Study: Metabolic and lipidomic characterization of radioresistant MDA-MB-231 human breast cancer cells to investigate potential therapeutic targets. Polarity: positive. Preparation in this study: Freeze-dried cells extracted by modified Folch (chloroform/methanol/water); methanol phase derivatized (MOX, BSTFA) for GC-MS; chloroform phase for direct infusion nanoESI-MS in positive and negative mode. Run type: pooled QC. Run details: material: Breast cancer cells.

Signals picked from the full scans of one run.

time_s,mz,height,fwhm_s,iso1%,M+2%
1,720.6,4.8e4,3,-,-
1,785.6,4.2e4,9,-,-
1,895.8,4.1e4,2,-,-
1,759.9,4.3e4,2,-,-
2,758.5,4.3e4,6,-,-
2,786.2,7.1e4,1,-,-
2,820.3,5.3e4,2,-,-
3,803.0,1.1e5,6,-,-
3,818.3,4.8e4,4,-,-
3,732.5,6.8e4,4,-,-
3,800.6,6.8e4,4,-,-
3,563.0,4.0e4,3,-,-
3,1011.6,1.5e5,4,-,-
3,760.8,1.0e5,1,-,-
3,804.2,6.9e4,3,-,-
3,985.3,4.1e4,2,-,-
3,578.7,4.3e4,2,-,-
4,506.6,1.6e5,11,-,-
4,803.8,6.8e4,4,-,-
4,819.2,7.1e4,8,-,-
5,801.8,5.2e4,2,-,-
5,734.6,4.6e4,4,44,-
5,803.1,1.1e5,1,-,-
5,1013.3,6.6e4,9,-,-
5,1009.1,4.0e4,5,-,-
5,734.5,3.7e4,6,-,-
5,507.6,6.4e4,4,-,-
5,1012.4,1.1e5,13,-,-
5,732.6,6.0e4,3,-,-
6,578.7,4.5e4,3,-,-
6,760.7,1.3e5,1,46,-
6,786.0,4.8e4,3,-,-
6,1011.3,1.5e5,4,-,-
6,611.0,4.2e4,12,-,-
6,578.4,4.2e4,4,-,-
6,732.5,6.6e4,7,54,-
6,802.3,6.2e4,2,-,-
6,595.1,4.3e4,3,-,-
6,563.2,5.4e4,7,52,-
6,784.7,4.7e4,6,-,-
